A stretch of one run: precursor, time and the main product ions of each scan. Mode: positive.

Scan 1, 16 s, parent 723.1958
381.079 = 100
382.083 = 15
383.080 = 10

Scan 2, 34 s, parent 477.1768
128.002 = 7
146.011 = 4
200.059 = 16
210.046 = 5
218.070 = 5
242.100 = 100
243.101 = 9
258.065 = 72
259.043 = 30
276.076 = 60
277.078 = 10
294.089 = 5
459.164 = 9
477.174 = 21

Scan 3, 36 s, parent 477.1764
128.001 = 7
146.013 = 5
153.052 = 4
200.061 = 12
210.044 = 4
218.067 = 5
236.080 = 5
240.054 = 6
242.099 = 100
243.103 = 10
258.065 = 67
259.042 = 27
276.076 = 69
277.077 = 4
459.168 = 8
477.178 = 19

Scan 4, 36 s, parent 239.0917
90.055 = 6
98.025 = 5
99.973 = 5
124.077 = 7
128.002 = 100
137.985 = 13
146.012 = 29
155.996 = 22
164.025 = 9
174.009 = 7
182.035 = 5
183.991 = 11
200.059 = 15
202.109 = 15
210.043 = 9
218.076 = 5
220.117 = 7
224.086 = 13
228.057 = 13

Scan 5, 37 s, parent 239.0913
83.975 = 6
84.959 = 5
90.055 = 12
98.022 = 7
110.974 = 9
124.077 = 18
128.001 = 100
129.006 = 9
137.987 = 27
146.013 = 43
151.035 = 6
155.996 = 21
156.031 = 7
164.024 = 12
168.038 = 6
174.010 = 8
184.097 = 7
192.033 = 7
200.058 = 29
202.109 = 10
210.043 = 14
218.070 = 7
228.058 = 11

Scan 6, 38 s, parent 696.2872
242.103 = 4
258.066 = 10
264.080 = 4
276.077 = 18
277.082 = 4
388.129 = 4
459.165 = 11
477.175 = 100
478.180 = 22
479.175 = 6

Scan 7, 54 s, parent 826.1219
188.071 = 45
189.073 = 6
205.096 = 16
622.029 = 100
623.029 = 15

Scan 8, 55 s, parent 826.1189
188.070 = 31
205.098 = 14
622.028 = 100
623.033 = 15

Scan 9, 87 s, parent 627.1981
204.038 = 4
296.128 = 6
333.076 = 27
351.087 = 39
352.090 = 5
477.984 = 5
540.004 = 6
542.011 = 14
623.035 = 5
624.035 = 100
625.031 = 15
627.199 = 5

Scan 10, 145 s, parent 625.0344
477.988 = 5
540.006 = 11
622.029 = 100
623.032 = 17

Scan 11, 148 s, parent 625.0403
477.990 = 4
540.006 = 11
622.029 = 100
623.032 = 18

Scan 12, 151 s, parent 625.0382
477.988 = 4
540.007 = 11
622.029 = 100
623.032 = 18

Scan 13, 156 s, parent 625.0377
477.990 = 4
540.007 = 11
622.029 = 100
623.032 = 19

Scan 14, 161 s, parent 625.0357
477.990 = 5
540.006 = 11
622.029 = 100
623.032 = 18

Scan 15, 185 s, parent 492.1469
360.109 = 10
492.147 = 100

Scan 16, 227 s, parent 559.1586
162.056 = 100
163.059 = 14
190.049 = 27
208.060 = 10
209.064 = 5
255.065 = 54
256.068 = 7
460.221 = 6
557.226 = 8

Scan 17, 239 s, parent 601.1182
140.067 = 11
145.030 = 10
151.039 = 41
173.020 = 44
174.030 = 6
177.055 = 63
178.057 = 6
199.037 = 50
208.068 = 9
215.015 = 7
255.064 = 6
257.025 = 5
275.039 = 20
340.014 = 6
365.049 = 9
383.064 = 6
387.016 = 7
425.068 = 100
426.072 = 17
427.075 = 7
451.083 = 11
558.019 = 8
599.304 = 10
601.125 = 12

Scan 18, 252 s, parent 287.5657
98.977 = 7
110.977 = 5
147.043 = 5
156.016 = 5
165.021 = 5
174.029 = 8
186.064 = 6
197.059 = 17
214.057 = 5
225.056 = 7
229.084 = 10
242.058 = 22
255.060 = 4
270.053 = 62
271.054 = 14
285.076 = 100

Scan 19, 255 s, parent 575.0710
145.028 = 25
151.039 = 17
177.054 = 100
271.058 = 34
272.066 = 6
345.024 = 7

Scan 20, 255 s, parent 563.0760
117.033 = 5
127.041 = 7
140.066 = 15
145.029 = 36
151.039 = 98
177.054 = 100
178.054 = 10
185.037 = 5
255.062 = 13
271.059 = 10
315.023 = 21
329.125 = 6
333.037 = 7
355.040 = 7
373.060 = 6
381.049 = 6
445.205 = 18
446.211 = 6
519.088 = 12
521.097 = 5

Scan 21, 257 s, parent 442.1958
159.000 = 6
175.038 = 10
230.014 = 6
231.014 = 7
313.159 = 9
333.079 = 100
335.100 = 12
439.136 = 11

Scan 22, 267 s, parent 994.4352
136.076 = 39
159.090 = 22
181.095 = 15
188.070 = 41
205.097 = 100
206.100 = 14
209.091 = 12
273.125 = 43
301.121 = 34
306.145 = 32
314.148 = 17
318.145 = 36
356.158 = 16
374.171 = 13
384.157 = 17
401.182 = 11
402.169 = 28
419.195 = 30
562.268 = 12
588.246 = 48
589.251 = 15
605.270 = 11
606.259 = 73
607.261 = 29
623.280 = 18
976.414 = 18
977.412 = 12
994.430 = 33

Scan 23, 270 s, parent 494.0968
271.060 = 100
272.064 = 18
293.041 = 22
309.007 = 32
310.012 = 7
327.017 = 26
345.029 = 25
346.028 = 4
363.038 = 15
369.026 = 5
387.040 = 4

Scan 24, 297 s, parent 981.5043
507.133 = 13
981.503 = 100

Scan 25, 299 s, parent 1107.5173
136.076 = 16
141.018 = 14
159.092 = 50
163.060 = 34
169.076 = 15
301.155 = 16
318.147 = 20
318.182 = 39
384.156 = 17
401.180 = 38
419.191 = 30
421.346 = 66
422.349 = 18
439.357 = 100
440.360 = 36
457.369 = 34
542.237 = 30
560.249 = 29
570.234 = 15
587.261 = 26
588.249 = 27
589.250 = 15
719.340 = 17
736.370 = 14
958.408 = 34
959.414 = 20
976.417 = 13
1107.519 = 17

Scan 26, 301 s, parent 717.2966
85.027 = 13
97.028 = 19
109.027 = 25
127.041 = 47
169.049 = 65
187.060 = 14
229.071 = 72
289.087 = 34
347.094 = 33
363.067 = 16
423.083 = 87
424.086 = 18
441.085 = 26
443.112 = 22
458.223 = 29
458.725 = 18
461.132 = 33
467.232 = 15
497.082 = 100
498.073 = 12
501.070 = 13
523.127 = 71
557.103 = 39

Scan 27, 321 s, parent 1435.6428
109.028 = 22
127.040 = 7
141.017 = 5
163.059 = 7
169.049 = 100
170.052 = 4
211.058 = 14
271.079 = 19
272.083 = 6
289.093 = 4
331.102 = 93
332.104 = 16
421.344 = 4
439.353 = 11
455.346 = 7
457.362 = 7

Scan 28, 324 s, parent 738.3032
97.028 = 15
109.029 = 74
127.039 = 22
145.048 = 22
163.062 = 12
169.049 = 100
269.059 = 11
285.027 = 14
331.103 = 12
347.093 = 42
363.063 = 11
423.081 = 89
424.089 = 11
441.092 = 17
458.221 = 13
461.129 = 19
479.230 = 35
479.732 = 32
488.237 = 43
488.734 = 25
489.234 = 11
497.079 = 70
498.088 = 16
523.126 = 60
524.132 = 13
539.086 = 14
557.100 = 34
576.249 = 12

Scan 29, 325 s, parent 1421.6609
109.028 = 28
127.039 = 5
141.018 = 4
147.065 = 4
169.049 = 100
170.052 = 8
211.060 = 11
271.081 = 20
331.102 = 79
332.106 = 11
421.345 = 15
422.350 = 5
439.357 = 28
440.360 = 8
457.368 = 24
458.371 = 9
615.388 = 5

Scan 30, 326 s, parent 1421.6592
109.028 = 31
127.038 = 5
139.038 = 5
169.049 = 100
170.052 = 8
211.060 = 10
271.081 = 19
331.102 = 53
332.106 = 10
421.348 = 11
439.357 = 20
440.360 = 7
457.368 = 19
458.372 = 7

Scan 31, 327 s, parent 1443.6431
109.028 = 9
169.049 = 19
331.103 = 9
457.367 = 5
507.125 = 9
959.491 = 7
1443.633 = 100

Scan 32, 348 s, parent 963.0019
129.055 = 20
135.121 = 5
141.020 = 5
147.066 = 16
161.134 = 4
163.061 = 6
177.170 = 5
203.178 = 10
331.100 = 13
406.353 = 4
415.117 = 4
423.363 = 15
424.370 = 4
427.125 = 5
441.372 = 8
445.131 = 9
481.081 = 6
489.124 = 5
491.247 = 5
500.243 = 6
500.742 = 9
507.136 = 100
508.134 = 13
525.140 = 6
733.313 = 9
835.413 = 4

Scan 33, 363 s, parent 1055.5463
127.037 = 6
141.017 = 5
145.049 = 23
147.064 = 4
159.029 = 5
177.163 = 4
189.162 = 4
201.163 = 8
203.181 = 7
217.196 = 4
365.325 = 6
405.352 = 24
406.358 = 7
423.364 = 100
424.365 = 32
441.369 = 5
477.121 = 6
567.406 = 12
568.405 = 5
581.384 = 5
582.387 = 5
599.398 = 7

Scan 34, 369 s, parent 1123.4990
713.393 = 7
817.414 = 19
818.409 = 7
931.440 = 10
932.437 = 5
949.434 = 8
950.445 = 6
967.447 = 5
1077.494 = 100
1078.503 = 60
1079.495 = 26
1083.512 = 46
1084.516 = 56
1085.508 = 18
1086.507 = 8
1095.511 = 25
1096.519 = 10
1097.510 = 10
1119.537 = 5

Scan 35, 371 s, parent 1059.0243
127.036 = 6
145.050 = 11
217.199 = 6
301.088 = 14
405.358 = 7
415.122 = 7
423.363 = 17
477.122 = 100
478.120 = 13
768.425 = 5
768.925 = 5
934.477 = 5

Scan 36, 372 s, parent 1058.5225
127.035 = 10
147.066 = 11
163.061 = 7
405.353 = 11
407.367 = 11
423.365 = 25
459.114 = 11
477.122 = 100

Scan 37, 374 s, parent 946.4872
101.022 = 2
185.047 = 2
299.074 = 3
343.068 = 6
361.075 = 50
362.081 = 4
946.486 = 100

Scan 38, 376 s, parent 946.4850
361.073 = 41
362.076 = 11
437.206 = 9
946.483 = 100

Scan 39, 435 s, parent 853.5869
853.590 = 100

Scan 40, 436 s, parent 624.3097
477.989 = 4
540.006 = 10
622.029 = 100

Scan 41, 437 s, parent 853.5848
853.586 = 100

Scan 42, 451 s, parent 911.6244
200.952 = 5
226.951 = 8
911.630 = 100

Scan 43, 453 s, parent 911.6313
184.074 = 8
226.951 = 6
911.626 = 100

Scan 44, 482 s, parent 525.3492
283.261 = 4
284.287 = 4
525.351 = 100

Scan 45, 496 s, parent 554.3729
90.973 = 4
551.636 = 11
552.641 = 4
554.372 = 100

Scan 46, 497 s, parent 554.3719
128.952 = 5
551.631 = 15
552.641 = 5
554.372 = 100

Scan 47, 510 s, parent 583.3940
558.018 = 3
583.388 = 100

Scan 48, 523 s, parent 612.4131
128.954 = 13
216.920 = 6
283.262 = 8
609.350 = 7
612.413 = 100

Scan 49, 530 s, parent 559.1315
90.977 = 4
216.920 = 3
301.217 = 5
357.068 = 4
559.132 = 100

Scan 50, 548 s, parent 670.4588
128.955 = 5
283.261 = 16
311.302 = 10
670.455 = 100

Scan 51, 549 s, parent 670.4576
128.952 = 9
200.952 = 7
312.298 = 12
670.455 = 100

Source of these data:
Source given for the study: food metagenome
Mass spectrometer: maXis
Preparation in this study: Food powders extracted with ethanol or methanol (10x dilution); C18 reversed-phase UHPLC, Bruker maXis Impact QTOF, positive mode LC-MS/MS.
Extract: methanol
Method: C18 RP-UHPLC maXis positive
Material: corn-soy blend plus
Title: Peanut powders and RUSF
MassIVE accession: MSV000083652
